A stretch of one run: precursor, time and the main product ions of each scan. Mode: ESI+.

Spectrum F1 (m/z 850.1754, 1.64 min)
-----
86.096:5
229.155:100
230.159:14
231.170:12
622.029:6
-----

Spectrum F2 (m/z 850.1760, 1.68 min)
-----
86.096:3
229.154:100
230.158:10
231.169:12
622.028:7
-----

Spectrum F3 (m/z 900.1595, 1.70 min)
-----
116.071:36
136.076:33
262.109:4
279.134:100
280.136:13
281.135:3
-----

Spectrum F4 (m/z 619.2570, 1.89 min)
-----
125.991:3
217.082:4
245.078:7
247.934:4
248.980:4
262.104:3
289.943:3
291.940:4
329.959:4
331.954:9
333.948:5
349.967:4
351.961:6
353.955:4
373.964:4
393.971:25
395.967:6
413.977:12
415.974:12
416.957:4
455.986:18
457.984:7
475.994:21
476.998:3
477.989:38
478.985:5
540.005:100
541.007:10
558.016:30
-----

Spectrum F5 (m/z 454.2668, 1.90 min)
-----
84.081:11
120.079:7
129.102:28
136.075:4
155.082:7
157.101:4
169.128:3
171.079:4
187.108:6
203.091:4
207.102:3
213.091:4
215.138:100
216.140:15
223.123:4
226.091:3
231.172:5
238.082:5
240.134:5
244.127:3
254.151:5
295.061:3
301.153:4
309.194:6
320.184:3
331.218:8
337.189:6
338.193:5
355.135:4
370.687:3
451.260:3
454.273:8
-----

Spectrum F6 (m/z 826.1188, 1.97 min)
-----
188.071:33
189.073:5
205.097:16
622.028:100
623.034:16
-----

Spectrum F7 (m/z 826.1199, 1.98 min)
-----
146.060:3
188.071:32
189.073:5
205.097:14
622.029:100
623.032:13
-----

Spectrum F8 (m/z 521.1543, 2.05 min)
-----
84.045:22
99.093:9
130.054:10
146.026:100
148.024:10
148.060:11
188.075:29
194.116:9
195.088:9
195.115:9
212.128:36
213.137:13
216.123:9
217.067:60
225.086:9
227.097:10
230.139:56
231.139:14
244.128:43
245.057:9
246.070:9
259.090:51
261.161:21
273.108:9
277.096:10
283.138:11
291.176:13
292.171:13
298.137:11
309.182:31
318.168:11
337.168:10
435.224:23
436.228:11
438.220:13
465.232:34
-----

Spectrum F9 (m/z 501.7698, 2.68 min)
-----
86.096:12
127.087:27
136.075:53
137.080:4
147.047:4
155.082:35
156.084:7
169.133:23
170.136:6
181.098:24
183.152:5
193.099:5
197.130:23
199.111:7
201.121:5
209.093:6
215.140:100
216.144:8
226.155:7
229.153:7
249.160:7
258.112:10
272.160:25
275.101:8
280.165:8
292.128:29
293.135:8
310.212:10
326.173:6
338.134:8
349.157:5
355.160:5
367.232:7
421.173:19
421.247:5
475.210:4
-----

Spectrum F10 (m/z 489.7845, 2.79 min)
-----
86.096:30
115.087:4
116.072:8
129.105:8
136.073:6
138.128:5
173.128:32
195.115:12
197.123:4
198.124:7
201.122:7
208.069:5
213.128:10
226.120:32
227.121:11
227.188:4
229.123:5
229.155:100
230.160:9
243.114:6
243.131:6
295.142:6
312.163:7
323.136:4
326.207:57
327.208:9
338.190:6
340.163:77
341.136:5
341.164:11
357.190:7
425.252:12
436.223:5
437.222:5
453.241:20
454.247:12
-----

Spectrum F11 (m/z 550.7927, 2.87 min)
-----
120.083:6
133.059:7
136.076:20
155.081:16
183.150:13
213.087:12
217.135:9
218.136:3
230.114:100
231.118:14
235.144:18
236.148:4
240.171:5
245.128:13
246.131:4
252.134:9
263.141:6
337.225:32
338.230:7
360.189:3
365.217:22
366.226:6
399.203:5
512.297:3
-----

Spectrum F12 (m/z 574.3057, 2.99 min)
-----
86.095:33
110.073:30
116.071:38
127.086:19
129.104:19
159.079:9
183.150:20
184.157:9
185.170:8
187.108:100
195.114:10
197.126:8
201.125:31
215.105:20
215.137:8
229.117:15
229.155:28
245.125:14
251.149:15
263.140:13
270.168:10
308.126:10
324.240:8
326.209:22
331.194:9
340.152:8
364.228:15
411.163:8
439.205:9
445.213:8
467.223:9
479.257:13
495.223:9
522.304:8
563.276:9
572.174:9
-----

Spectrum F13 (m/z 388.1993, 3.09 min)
-----
86.094:28
103.056:21
104.067:15
107.052:17
120.080:100
129.063:21
151.911:13
159.065:12
166.086:56
171.150:47
172.114:10
175.121:9
197.132:29
198.115:10
201.051:16
224.063:10
226.011:12
235.117:11
272.038:15
272.855:10
279.132:12
281.092:10
300.986:10
306.075:13
307.140:11
310.028:13
311.137:17
316.831:13
326.087:12
348.082:10
350.207:9
369.172:12
374.117:9
383.075:14
384.671:29
386.229:12
-----

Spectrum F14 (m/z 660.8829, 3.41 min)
-----
86.095:14
129.101:33
146.099:18
197.129:27
199.113:31
200.121:15
227.101:25
229.114:19
253.098:15
274.134:15
277.117:21
295.186:25
296.196:32
342.094:18
344.181:100
345.182:13
349.167:17
358.204:16
358.228:18
369.729:15
399.257:13
400.158:14
410.194:13
427.262:18
442.377:14
446.285:14
454.228:16
472.297:14
488.783:16
492.315:27
525.274:13
583.319:18
607.441:18
617.170:18
619.820:13
622.664:14
-----

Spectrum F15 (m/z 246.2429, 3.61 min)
-----
84.961:6
87.889:8
88.073:15
98.060:8
98.980:14
102.095:5
103.050:8
106.088:8
107.087:7
120.048:5
120.079:6
145.062:5
148.902:13
154.078:7
166.052:7
166.961:6
174.904:7
182.067:5
184.951:7
204.933:9
227.023:8
228.234:8
229.131:7
241.916:6
246.245:100
-----

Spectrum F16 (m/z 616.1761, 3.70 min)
-----
112.087:12
129.061:10
129.106:10
130.107:13
141.067:11
194.940:13
213.123:12
217.081:12
258.133:12
282.911:16
312.143:10
378.046:13
389.220:12
392.935:11
393.970:26
418.837:12
421.190:10
422.453:11
423.193:16
429.160:10
441.246:11
444.202:11
455.981:18
457.988:19
475.991:33
477.892:12
477.990:23
492.028:11
540.002:33
540.033:24
555.176:10
557.162:70
558.020:27
561.845:11
572.144:21
616.180:100
-----

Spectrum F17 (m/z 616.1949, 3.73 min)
-----
129.107:24
167.938:21
172.080:31
200.086:34
205.095:36
227.926:23
248.114:28
255.161:22
258.174:25
269.937:25
271.026:31
281.172:27
287.951:27
288.929:22
312.003:24
331.948:45
344.201:26
374.841:25
393.973:82
412.160:38
415.976:37
417.206:26
460.807:24
476.004:47
477.980:21
499.152:35
499.218:21
510.160:36
510.813:23
540.009:81
547.334:25
548.978:26
555.188:41
557.160:100
558.165:28
560.817:26
-----

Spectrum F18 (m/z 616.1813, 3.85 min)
-----
132.975:10
156.935:9
168.001:17
201.053:10
223.184:10
227.014:9
246.921:9
264.961:12
282.005:12
291.931:10
294.900:13
297.066:10
311.149:11
348.079:13
349.956:9
351.972:10
398.935:10
415.971:18
416.968:9
455.996:13
475.979:10
477.981:16
481.330:10
521.670:10
527.693:9
539.995:34
554.783:12
555.184:9
556.996:10
557.180:41
558.018:32
558.173:14
564.779:10
573.279:10
614.185:12
616.173:100
-----

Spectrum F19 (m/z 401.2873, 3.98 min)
-----
84.960:8
91.050:3
99.093:3
104.032:3
111.043:4
115.961:10
125.978:3
129.939:3
133.970:3
164.925:4
168.083:4
168.996:3
169.103:4
178.889:3
204.922:3
204.980:3
206.072:4
209.060:3
223.087:3
229.066:4
234.965:4
255.057:3
257.119:4
261.147:3
269.928:3
274.256:3
278.895:4
288.038:4
297.350:4
299.122:4
305.133:3
314.079:4
322.836:3
327.156:4
358.848:3
401.289:100
-----

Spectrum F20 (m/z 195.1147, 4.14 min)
-----
82.933:9
83.930:7
86.009:9
91.053:5
107.050:43
108.052:14
111.017:11
135.044:100
136.046:17
166.978:6
167.114:7
171.954:6
172.980:8
-----

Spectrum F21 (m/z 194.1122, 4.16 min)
-----
79.053:5
98.060:5
107.049:35
108.052:14
110.975:5
111.936:5
125.021:3
128.018:4
135.043:100
135.072:5
136.048:4
137.046:6
164.119:5
166.009:6
-----

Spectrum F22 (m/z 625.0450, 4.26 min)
-----
393.970:3
477.991:5
540.005:12
558.017:4
622.029:100
623.032:16
-----

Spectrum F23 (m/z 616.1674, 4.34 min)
-----
122.990:6
141.066:6
163.087:5
184.033:5
244.127:5
251.166:8
292.926:8
332.931:5
351.968:5
356.903:10
373.961:6
394.958:6
395.149:7
398.980:6
411.988:6
420.826:6
427.215:5
468.897:5
475.996:5
501.013:6
512.952:6
520.331:11
540.004:17
543.117:5
545.161:6
557.165:79
558.020:8
558.166:29
559.167:9
572.153:8
573.154:11
584.283:5
598.163:5
602.030:6
614.188:14
616.176:100
-----

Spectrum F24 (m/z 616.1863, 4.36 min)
-----
87.097:12
107.965:10
115.088:11
156.067:11
186.966:16
193.865:13
215.872:18
235.123:12
243.100:13
269.938:12
288.813:12
290.013:18
303.958:13
320.192:11
331.952:21
352.017:12
354.937:11
370.196:15
393.977:17
413.975:28
446.778:12
455.982:34
475.990:44
477.991:33
499.137:14
506.795:12
512.172:11
520.009:23
540.006:40
557.162:100
557.972:21
558.022:15
558.165:18
576.612:14
613.361:18
614.176:17
-----

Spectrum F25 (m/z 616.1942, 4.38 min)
-----
105.004:7
120.085:7
147.001:9
218.100:7
266.895:9
272.937:7
274.088:8
289.155:8
321.123:10
331.955:7
357.017:7
383.142:7
387.011:8
393.975:8
394.026:11
395.971:11
403.851:9
412.770:7
414.976:10
429.026:7
429.263:7
455.982:13
463.154:7
475.983:7
477.981:17
492.898:9
498.138:8
499.165:16
515.907:7
540.001:14
555.155:15
556.157:9
557.161:100
557.985:9
558.167:52
614.181:12
-----

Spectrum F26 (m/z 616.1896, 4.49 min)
-----
86.096:15
102.057:8
122.002:8
156.982:6
185.142:6
196.967:7
229.160:8
235.034:6
236.865:8
244.924:7
267.943:8
271.938:7
282.072:7
331.953:12
347.185:7
349.946:6
350.860:7
380.946:7
393.980:12
413.982:14
424.747:7
455.979:14
471.770:7
475.993:17
490.827:6
496.846:8
500.259:6
528.148:6
535.061:7
540.001:33
557.165:100
558.014:36
558.163:34
572.171:9
587.290:7
614.176:11
-----

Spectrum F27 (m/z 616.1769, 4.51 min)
-----
100.950:5
174.060:7
200.988:7
226.111:6
235.959:6
256.912:8
300.910:6
311.954:7
333.042:5
346.910:5
351.984:5
352.947:9
368.190:5
393.958:10
395.882:5
399.124:5
407.818:8
411.987:6
414.809:6
419.113:6
457.978:6
477.993:23
479.237:10
491.011:6
533.492:8
539.995:9
545.154:6
556.274:5
557.162:71
558.015:12
558.160:34
559.164:10
571.279:7
572.149:5
614.120:6
616.178:100
-----

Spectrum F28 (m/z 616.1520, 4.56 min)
-----
125.991:6
158.998:6
164.914:5
201.129:8
225.957:8
245.938:7
256.856:6
285.962:10
288.118:7
331.975:7
351.957:17
370.871:6
393.970:16
398.789:8
404.945:6
405.735:6
414.970:6
416.967:6
427.270:6
448.974:6
455.986:8
483.268:7
496.884:6
498.177:7
524.821:7
537.977:7
540.022:12
554.228:5
557.163:100
557.246:6
558.019:15
558.166:36
559.171:6
572.154:8
614.160:13
614.191:14
-----

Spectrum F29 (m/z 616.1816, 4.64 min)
-----
80.946:4
105.990:5
173.126:4
185.017:4
204.970:5
206.913:4
235.060:4
262.919:4
268.970:5
270.836:6
318.851:4
323.734:5
361.203:6
386.964:4
413.758:6
415.974:4
454.243:5
473.352:4
475.995:4
479.200:4
502.852:4
531.191:4
531.918:4
534.715:4
540.013:20
542.156:5
543.148:4
544.135:4
557.163:86
558.013:7
558.162:22
559.162:7
572.152:5
574.158:5
614.181:13
616.178:100
-----

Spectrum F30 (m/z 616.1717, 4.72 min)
-----
129.021:2
185.004:2
261.121:3
265.942:4
267.940:2
285.958:3
341.258:3
346.844:4
352.829:3
365.086:3
378.844:4
396.942:3
413.993:3
415.962:4
421.951:3
423.090:4
426.928:4
458.156:3
461.154:3
461.330:2
496.155:4
501.163:3
527.812:3
532.800:2
540.008:19
551.304:3
555.170:2
557.162:45
558.168:21
559.181:6
572.152:5
584.243:3
589.591:4
612.529:4
614.182:3
616.176:100
-----

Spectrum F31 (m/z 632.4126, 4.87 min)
-----
337.254:6
355.264:100
356.267:27
373.274:18
374.276:4
431.275:12
432.281:4
437.276:4
447.243:19
448.246:6
465.254:27
466.256:5
483.264:5
-----

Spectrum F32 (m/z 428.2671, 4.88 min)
-----
147.117:3
213.164:6
227.144:3
245.154:6
319.243:3
337.251:3
355.263:100
356.269:25
357.270:4
373.274:6
411.222:5
-----

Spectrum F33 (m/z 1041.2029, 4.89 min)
-----
355.264:19
356.267:11
373.275:68
374.271:19
375.273:4
391.286:3
392.292:3
605.399:4
614.405:8
614.908:7
623.410:17
623.912:26
624.406:3
632.170:6
632.414:100
632.912:73
633.420:32
633.917:14
799.576:7
817.579:22
818.589:15
819.578:4
836.569:5
837.059:8
837.539:6
838.560:4
855.529:69
856.532:30
857.544:12
858.543:3
859.523:3
-----

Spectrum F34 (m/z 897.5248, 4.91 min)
-----
80.950:3
395.262:3
431.273:8
432.286:3
449.302:4
453.258:19
454.260:5
489.123:4
489.235:100
489.318:5
490.243:30
491.232:44
492.232:8
861.543:5
-----

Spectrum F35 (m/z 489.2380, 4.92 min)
-----
79.056:11
80.947:64
82.946:27
105.068:10
107.084:11
161.080:12
180.036:10
193.133:11
224.124:14
228.146:11
229.159:9
241.194:18
299.117:15
305.102:10
325.155:17
353.162:10
355.266:15
358.286:12
377.212:11
411.224:28
417.245:10
429.225:53
429.736:16
431.276:100
432.280:20
433.241:36
434.238:16
447.248:82
448.238:25
448.271:15
449.288:11
453.263:96
454.253:10
456.243:9
465.254:96
483.263:15
-----

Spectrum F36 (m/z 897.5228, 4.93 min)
-----
283.147:4
410.219:4
431.278:12
432.279:3
453.259:19
489.236:100
490.245:25
491.237:28
492.237:7
664.409:3
856.527:4
861.534:4
-----

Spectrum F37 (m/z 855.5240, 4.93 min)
-----
102.095:7
110.070:9
111.055:6
158.963:6
160.093:7
181.101:6
189.088:8
190.924:8
231.112:6
259.162:6
296.202:7
355.263:6
427.203:6
427.746:6
431.276:33
433.280:6
447.239:28
448.247:19
448.980:7
453.253:21
456.187:8
465.251:64
466.244:9
483.262:13
484.282:5
488.288:6
563.234:6
573.875:6
632.899:6
644.018:7
659.227:7
733.090:7
784.750:6
787.416:6
791.416:8
855.529:100
-----

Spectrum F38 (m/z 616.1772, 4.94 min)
-----
175.150:5
211.144:18
272.936:5
289.944:6
292.926:9
296.108:5
308.943:5
312.009:6
331.953:9
355.270:6
372.956:5
373.024:5
395.964:4
415.974:5
431.280:5
455.987:5
458.003:8
465.254:7
472.561:5
474.208:7
498.151:7
505.204:13
511.215:6
513.215:5
540.007:23
555.181:6
556.167:7
557.112:8
557.165:91
558.023:9
558.161:31
559.162:12
571.221:5
613.342:6
614.170:13
616.177:100
-----

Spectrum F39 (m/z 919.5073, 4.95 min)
-----
107.968:9
147.079:9
171.072:10
186.134:10
187.094:12
226.957:10
276.170:10
294.945:9
319.978:10
341.226:9
355.272:8
431.275:53
453.256:27
454.271:9
466.970:8
497.281:8
511.217:100
512.240:19
513.204:14
514.201:12
516.249:12
542.298:10
551.328:13
593.631:8
639.193:12
652.396:13
669.367:8
720.372:11
826.239:12
875.798:9
877.525:10
881.279:11
881.511:8
883.546:22
908.908:21
919.508:23
-----

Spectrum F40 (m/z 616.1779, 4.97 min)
-----
211.144:4
254.199:5
261.146:5
266.884:5
272.925:4
277.149:4
278.894:4
316.953:4
393.971:11
409.160:5
414.967:4
423.798:6
428.811:4
431.283:7
453.255:6
454.267:4
455.795:5
475.989:6
477.979:5
528.135:4
528.177:4
537.152:6
540.005:24
544.863:4
555.187:6
557.164:59
558.023:10
558.172:21
559.169:9
571.165:5
571.705:4
572.151:10
598.185:5
602.033:5
614.174:9
616.174:100
-----

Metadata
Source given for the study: multiple bacteria species
Instrument: maXis
Medium: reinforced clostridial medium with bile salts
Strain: Bacteroides sp. 2_1_22
Extract: methanol
Method: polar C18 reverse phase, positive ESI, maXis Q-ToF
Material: bacterial culture
Time: 72 h anaerobic incubation
Dataset: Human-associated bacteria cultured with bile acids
